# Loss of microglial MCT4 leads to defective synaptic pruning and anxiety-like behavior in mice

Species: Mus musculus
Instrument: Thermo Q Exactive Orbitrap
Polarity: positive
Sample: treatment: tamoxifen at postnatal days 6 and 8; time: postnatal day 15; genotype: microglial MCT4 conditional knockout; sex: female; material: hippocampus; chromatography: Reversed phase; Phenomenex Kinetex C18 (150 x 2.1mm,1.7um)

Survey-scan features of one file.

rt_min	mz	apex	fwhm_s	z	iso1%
3.80	269.921	2.1e5	3	-	-
3.80	69.494	1.8e5	3	-	-
3.80	480.721	6.6e5	2	2	69
3.80	114.558	6.4e5	3	-	-
3.80	175.501	6.4e5	2	-	-
3.80	134.530	6.2e5	2	-	-
3.80	400.845	6.1e5	2	-	-
3.80	310.948	5.7e5	2	-	-
3.80	171.006	5.5e5	3	-	-
3.80	405.824	5.3e5	2	-	-
3.80	359.819	5.1e5	2	-	-
3.80	183.982	5.0e5	4	-	-
3.80	94.546	4.9e5	4	-	-
3.80	163.491	4.8e5	4	-	-
3.80	290.887	4.7e5	2	-	-
3.80	185.023	4.7e5	14	-	-
3.80	305.899	4.6e5	2	-	-
3.80	300.920	4.6e5	3	-	-
3.80	185.007	4.5e5	3	-	-
3.80	313.929	4.5e5	3	-	-
3.80	167.982	4.4e5	3	-	-
3.80	410.762	4.4e5	3	2	47
3.80	227.010	4.2e5	3	-	-
3.80	230.890	4.0e5	3	-	-
3.80	178.027	4.0e5	3	-	-
3.80	83.517	3.9e5	3	-	-
3.80	385.754	3.7e5	3	-	-
3.80	242.022	3.6e5	4	-	-
3.80	84.960	3.5e5	2	-	-
3.80	491.713	3.4e5	4	-	-
3.80	126.956	3.4e5	3	-	-
3.80	99.011	3.4e5	2	-	-
3.80	423.740	3.4e5	4	2	61
3.80	94.547	3.4e5	5	-	-
3.80	73.532	3.3e5	3	-	-
3.80	296.971	3.1e5	2	-	-
3.80	142.991	3.0e5	4	-	-
3.80	177.019	3.0e5	3	-	-
3.80	545.700	3.0e5	2	-	-
3.80	174.002	2.9e5	4	-	-
3.80	168.010	2.8e5	3	-	-
3.80	130.038	2.7e5	3	-	-
3.80	406.748	2.6e5	3	-	-
3.80	414.253	2.5e5	4	-	-
3.80	103.532	2.5e5	6	-	-
3.80	225.454	2.4e5	3	-	-
3.80	155.974	2.3e5	5	-	-
3.80	126.005	2.3e5	8	-	-
3.80	134.032	2.2e5	1	-	-
3.80	164.991	2.2e5	2	-	-
3.80	456.878	2.1e5	2	-	-
3.80	157.029	2.1e5	8	-	-
3.80	168.994	2.1e5	2	-	-
3.80	211.004	2.1e5	2	-	-
3.80	316.936	2.0e5	3	-	-
3.80	184.018	2.0e5	3	-	-
3.80	113.519	2.0e5	1	-	-
3.80	92.504	1.9e5	3	-	-
3.80	336.910	1.9e5	3	-	-
3.80	466.706	1.7e5	3	-	-
3.80	197.001	1.7e5	3	-	-
3.80	197.013	1.6e5	6	-	-
3.80	167.986	1.6e5	2	-	-
3.81	169.006	5.8e5	4	-	-
3.81	115.016	5.2e5	3	-	-
3.81	123.545	4.8e5	3	-	-
3.81	431.756	4.7e5	4	1	31
3.81	127.967	4.4e5	4	-	-
3.81	151.036	4.2e5	8	-	-
3.81	162.472	3.9e5	3	-	-
3.81	95.973	2.9e5	3	-	-
3.81	89.002	2.8e5	3	-	-
3.81	142.959	2.2e5	6	-	-
3.81	421.265	2.1e5	3	-	-
3.81	100.932	2.0e5	2	-	-
3.81	157.994	2.0e5	11	-	-
3.81	204.025	1.5e5	3	-	-
3.81	493.248	1.3e5	3	-	-
3.81	99.959	9.5e4	3	-	-
3.81	89.002	3.2e5	3	-	-
3.81	143.061	2.9e5	4	-	-
3.81	116.015	2.7e5	5	-	-
3.81	192.976	2.2e5	10	-	-
3.81	195.513	1.9e5	2	-	-
3.81	172.976	1.3e5	7	-	-
3.81	412.778	1.2e5	3	-	-
3.82	72.937	5.7e5	4	-	-
3.82	100.011	5.3e5	10	-	-
3.82	296.147	4.2e5	4	2	48
3.82	299.633	3.6e5	3	-	-
3.82	181.993	3.4e5	4	-	-
3.82	234.459	2.7e5	3	-	-
3.82	140.015	2.0e5	8	-	-
3.82	194.975	1.6e5	6	-	-
3.82	93.504	1.6e5	3	-	-
3.82	188.979	3.4e5	5	-	-
3.82	401.246	2.4e5	3	-	-
3.82	170.981	2.3e5	6	-	-
3.82	166.487	2.2e5	3	-	-
3.82	422.762	2.0e5	3	-	-
3.82	169.009	1.1e5	5	-	-
3.83	69.495	1.8e5	5	-	-
3.83	277.860	1.6e5	4	-	-
3.83	110.029	5.6e5	2	-	-
3.83	99.012	4.9e5	3	-	-
3.83	432.257	3.2e5	4	-	-
3.83	113.036	3.0e5	3	-	-
3.83	125.530	2.8e5	5	-	-
3.83	150.988	2.5e5	3	-	-
3.83	176.953	2.0e5	3	-	-
3.83	131.022	2.0e5	3	-	-
3.83	184.013	1.5e5	3	-	-
3.83	125.045	1.5e5	3	-	-
3.83	221.994	1.4e5	5	-	-
3.84	102.038	7.2e5	3	-	-
3.84	166.991	6.9e5	6	-	-
3.84	165.983	6.6e5	12	-	-
3.84	143.011	6.5e5	14	-	-
3.84	119.523	5.9e5	3	-	-
3.84	175.492	5.6e5	5	-	-
3.84	103.037	5.6e5	1	-	-
3.84	211.988	5.6e5	5	-	-
3.84	131.930	5.3e5	5	-	-
3.84	182.979	5.3e5	2	-	-
3.84	90.005	5.2e5	5	-	-
3.84	95.044	5.1e5	4	-	-
3.84	190.979	4.7e5	7	-	-
3.84	168.999	4.3e5	4	-	-
3.84	99.512	4.0e5	5	-	-
3.84	310.162	3.8e5	4	-	-
3.84	200.013	3.7e5	7	-	-
3.84	189.489	3.7e5	3	-	-
3.84	133.993	3.6e5	7	-	-
3.84	193.504	3.2e5	6	-	-
3.84	161.495	3.1e5	2	-	-
3.84	104.532	2.9e5	5	-	-
3.84	275.938	2.9e5	9	-	-
3.84	288.641	2.9e5	2	-	-
3.84	106.029	2.9e5	4	-	-
3.84	316.891	2.9e5	4	-	-
3.84	184.990	2.9e5	5	-	-
3.84	341.924	2.8e5	9	-	-
3.84	160.984	2.7e5	12	-	-
3.84	137.038	2.3e5	6	-	-
3.84	95.060	2.2e5	8	-	-
3.84	112.023	2.0e5	5	-	-
3.84	423.263	2.0e5	3	-	-
3.84	237.020	1.9e5	9	-	-
3.84	224.988	1.9e5	6	-	-
3.84	496.340	1.8e5	7	-	-
3.84	524.371	1.6e5	3	-	-
3.84	191.015	1.6e5	5	-	-
3.84	806.570	1.5e5	3	-	-
3.84	112.956	1.4e5	7	-	-
3.84	544.339	1.3e5	2	-	-
3.84	170.961	6.5e5	4	-	-
3.84	302.914	5.9e5	3	-	-
3.84	140.952	5.5e5	6	-	-
3.84	150.996	5.1e5	13	-	-
3.84	308.858	3.0e5	3	-	-
3.84	133.927	1.8e5	4	-	-
3.84	291.647	1.7e5	3	-	-
3.84	113.960	1.7e5	6	-	-
3.84	108.524	1.1e5	3	-	-
3.85	115.964	5.7e5	5	-	-
3.85	124.957	4.0e5	10	-	-
3.85	173.960	3.3e5	4	-	-
3.85	217.980	2.9e5	5	-	-
3.85	113.959	2.0e5	3	-	-
3.86	192.022	3.5e5	10	-	-
3.86	354.932	2.4e5	4	-	-
3.86	141.014	2.1e5	14	-	-
3.86	156.984	1.1e5	9	-	-
3.86	85.067	1.3e5	9	-	-
3.86	79.018	9.7e4	2	-	-
3.87	166.004	1.9e5	9	-	-
3.87	101.984	1.7e5	16	-	-
3.87	169.017	1.0e5	3	-	-
3.87	125.964	9.6e4	1	-	-
3.88	247.943	4.8e5	12	-	-
3.88	119.014	3.2e5	12	-	-
3.88	155.003	1.9e5	5	-	-
3.88	173.957	1.1e5	4	-	-
3.88	282.910	9.8e4	2	-	-
3.88	90.055	9.8e4	3	-	-
3.88	325.921	9.3e4	2	-	-
3.88	159.987	8.5e4	4	-	-
3.88	154.967	1.6e5	11	-	-
3.89	115.964	5.0e5	3	-	-
3.89	173.030	4.8e5	10	-	-
3.89	126.990	1.3e5	4	-	-
3.89	129.525	1.1e5	3	-	-
3.89	92.504	8.4e4	2	-	-
3.89	91.505	5.3e5	2	-	-
3.89	148.061	1.8e5	9	-	-
3.89	282.131	1.4e5	3	-	-
3.89	111.016	1.1e5	3	-	-
3.89	166.065	9.6e4	2	-	-
3.89	80.049	8.8e4	10	-	-
3.89	108.525	8.8e4	3	-	-
3.90	151.006	4.1e5	7	-	-
3.90	125.038	1.4e5	11	-	-
3.90	103.050	9.0e4	4	-	-
3.90	131.553	1.8e5	4	-	-
3.90	131.024	1.3e5	3	-	-
3.90	99.514	1.1e5	3	-	-
3.90	134.045	1.0e5	9	-	-
3.90	196.027	9.7e4	3	-	-
3.90	151.996	6.6e4	3	-	-
3.91	159.990	1.0e5	4	-	-
3.92	96.961	3.6e5	4	-	-
3.92	132.004	9.4e4	3	-	-
3.92	193.989	2.2e5	10	-	-
3.93	145.036	5.5e5	18	-	-
3.93	102.031	4.3e5	7	-	-
3.93	182.979	2.4e5	5	-	-
3.93	84.067	1.1e5	4	-	-
3.93	115.964	3.9e5	2	-	-
3.93	81.045	3.1e5	14	-	-
3.93	110.007	1.9e5	4	-	-
3.93	113.959	1.6e5	4	-	-
3.93	127.045	1.2e5	8	-	-
3.94	325.921	1.5e5	3	-	-
3.94	331.915	1.3e5	2	-	-
3.94	176.996	7.7e4	3	-	-
3.94	130.050	6.9e4	16	-	-
3.94	95.973	6.8e4	2	-	-
3.95	115.964	4.9e5	3	-	-
3.95	72.937	3.8e5	3	-	-
3.95	183.986	3.2e5	2	2	25
3.95	155.001	2.6e5	10	-	-
3.95	275.960	2.3e5	8	-	-
3.95	194.118	1.8e5	14	-	-
3.95	98.995	1.6e5	13	-	-
3.95	98.515	1.2e5	4	-	-
3.95	188.458	1.0e5	2	-	-
3.95	141.994	8.8e4	5	-	-
3.95	136.062	7.8e4	6	-	-
3.95	84.058	7.2e5	4	-	-
3.95	111.537	1.6e5	3	-	-
3.95	197.001	1.2e5	8	-	-
3.95	82.019	1.1e5	10	-	-
3.95	159.006	1.0e5	5	-	-
3.95	124.041	9.8e4	4	-	-
3.96	156.508	1.3e5	7	-	-
3.96	282.910	8.9e4	4	-	-
3.96	126.006	8.1e4	8	-	-
3.97	230.962	1.2e5	11	-	-
3.97	243.017	1.1e5	5	-	-
3.97	134.530	1.0e5	2	-	-
3.97	291.998	9.3e4	5	-	-
3.97	188.979	1.2e5	4	-	-
3.97	142.027	1.2e5	6	-	-
3.97	221.994	1.1e5	7	-	-
3.97	98.515	1.0e5	4	-	-
3.97	161.050	9.1e4	11	-	-
3.97	159.988	8.0e4	3	-	-
3.98	154.985	7.1e5	8	-	-
3.98	123.551	9.8e4	4	-	-
3.98	132.032	7.2e4	4	-	-
3.98	202.510	8.3e4	2	-	-
3.98	69.495	7.4e4	4	-	-
3.99	109.989	9.3e4	9	-	-
3.99	85.067	8.8e4	3	-	-
3.99	127.023	8.2e4	7	-	-
4.00	72.937	3.3e5	2	-	-
4.00	139.012	1.8e5	5	-	-
4.00	294.000	1.7e5	12	-	-
4.00	172.038	1.4e5	10	-	-
4.00	201.991	1.3e5	5	-	-
4.00	200.985	1.0e5	17	-	-
4.00	331.915	9.9e4	6	-	-
4.00	330.916	9.6e4	3	-	-
4.00	196.007	9.0e4	4	-	-
4.00	102.043	8.7e4	5	-	-
4.00	231.971	8.1e4	7	-	-
4.00	174.957	6.8e4	4	-	-
4.00	313.929	8.0e4	3	-	-
4.01	247.965	8.7e4	13	-	-
4.01	170.980	7.0e4	4	-	-
4.01	87.004	6.7e4	4	-	-
4.01	142.985	6.4e4	2	-	-
4.01	132.004	6.2e4	3	-	-
4.01	167.006	6.2e4	1	-	-
4.02	110.008	1.1e5	3	-	-
4.02	117.028	6.5e4	4	-	-
4.03	159.989	6.4e4	4	-	-
4.03	89.060	4.7e4	2	-	-
4.04	165.994	1.4e5	4	-	-
4.04	139.023	1.2e5	3	-	-
4.04	221.017	8.6e4	11	-	-
4.05	82.022	3.8e5	4	-	-
4.05	139.012	1.6e5	4	-	-
4.05	122.542	1.1e5	4	-	-
4.05	339.904	9.7e4	10	-	-
4.05	140.015	9.2e4	2	-	-
4.05	202.016	5.8e4	3	-	-
4.05	162.983	5.5e4	3	-	-
4.05	69.495	4.8e4	6	-	-
4.05	172.153	4.4e4	3	-	-
4.05	70.013	3.9e5	18	-	-
4.05	113.960	8.6e4	6	-	-
4.05	103.034	7.1e4	15	-	-
4.05	115.016	6.2e4	4	-	-
4.06	102.037	4.7e5	6	-	-
4.06	112.520	3.0e5	4	-	-
4.06	155.012	8.1e4	6	-	-
4.06	110.526	7.4e4	7	-	-
4.06	169.017	5.4e4	6	-	-
4.06	185.989	5.1e4	2	-	-
4.06	140.011	6.3e5	14	-	-
4.06	115.964	4.5e5	7	-	-
4.06	212.012	3.5e5	6	-	-
4.06	96.961	3.3e5	7	-	-
4.06	72.937	3.1e5	7	-	-
4.06	182.994	2.1e5	7	-	-
4.06	193.974	1.8e5	2	-	-
4.06	182.978	1.6e5	6	-	-
4.06	119.037	1.5e5	6	-	-
4.06	348.071	1.4e5	10	-	-
4.06	94.547	1.4e5	9	-	-
4.06	260.011	1.4e5	6	-	-
4.06	103.955	1.1e5	8	-	-
4.06	196.039	1.1e5	12	-	-
4.06	124.041	1.0e5	1	-	-
4.06	243.017	9.9e4	7	-	-
4.06	147.984	9.6e4	5	-	-
4.06	151.023	9.5e4	5	-	-
4.06	173.078	7.7e4	5	-	-
4.06	159.963	6.6e4	3	-	-
4.06	188.979	6.2e4	3	-	-
4.06	141.953	6.1e4	3	-	-
4.06	142.070	6.0e4	6	-	-
4.06	127.972	5.9e4	6	-	-
4.06	371.036	5.6e4	2	-	-
4.06	313.946	5.5e4	2	-	-
4.07	84.058	5.5e5	7	-	-
4.07	168.484	2.4e5	4	-	-
4.07	137.046	2.1e5	22	-	-
4.07	242.983	1.0e5	4	-	-
4.07	107.518	1.0e5	15	-	-
4.07	167.006	9.1e4	2	-	-
4.07	114.517	9.0e4	4	-	-
4.07	236.907	8.4e4	4	-	-
4.07	236.957	8.1e4	15	-	-
4.07	170.981	7.9e4	12	-	-
4.07	109.026	6.3e4	2	-	-
4.07	117.982	6.1e4	2	-	-
4.07	113.007	6.0e4	2	-	-
4.07	154.972	5.8e4	4	-	-
4.07	172.018	4.1e4	3	-	-
4.07	355.876	1.2e5	5	-	-
4.07	232.961	1.0e5	23	-	-
4.07	140.015	9.4e4	4	-	-
4.07	69.994	6.3e4	4	-	-
4.08	191.969	5.7e4	3	-	-
4.08	88.509	7.0e5	5	-	-
4.08	104.532	1.1e5	7	-	-
4.08	118.065	5.7e4	7	-	-
4.08	189.490	5.5e4	2	-	-
4.08	164.136	5.4e4	4	-	-
4.09	77.999	4.9e5	3	-	-
4.09	131.022	7.0e4	4	-	-
4.09	133.033	1.3e5	4	-	-
4.09	156.976	4.8e4	3	-	-
4.10	180.472	5.9e4	1	-	-
4.10	137.964	4.3e4	2	-	-
4.10	147.971	1.7e5	8	-	-
4.10	97.076	6.7e4	8	-	-
4.10	183.982	6.6e4	7	-	-
4.10	110.052	5.8e4	7	-	-
4.11	84.066	6.2e4	2	-	-
4.11	124.059	8.5e4	12	-	-
4.11	169.009	7.8e4	9	-	-
4.11	117.982	6.4e4	11	-	-
4.11	129.954	6.4e4	12	-	-
4.11	235.960	6.3e4	13	-	-
4.11	214.971	4.4e4	2	-	-
4.12	138.991	1.6e5	7	-	-
4.12	249.970	1.4e5	13	-	-
4.12	154.978	7.0e4	5	-	-
4.12	241.999	5.9e4	6	-	-
4.12	123.551	5.6e4	6	-	-
4.12	129.959	5.1e4	4	-	-
4.12	173.957	4.8e4	12	-	-
4.13	172.996	8.4e4	6	-	-
4.13	225.987	8.9e4	14	-	-
4.14	115.964	4.0e5	2	-	-
4.14	70.013	3.7e5	4	-	-
4.14	197.993	3.0e5	14	-	-
4.14	112.520	2.4e5	4	-	-
4.14	169.998	1.9e5	11	-	-
4.14	188.458	1.1e5	11	-	-
4.14	155.012	9.4e4	6	-	-
4.14	251.959	5.1e4	7	-	-
4.14	294.863	4.4e4	5	-	-
4.14	112.987	3.6e4	7	-	-
4.14	110.017	6.2e5	3	-	-
4.14	82.022	3.6e5	5	-	-
4.14	162.998	2.8e5	15	-	-
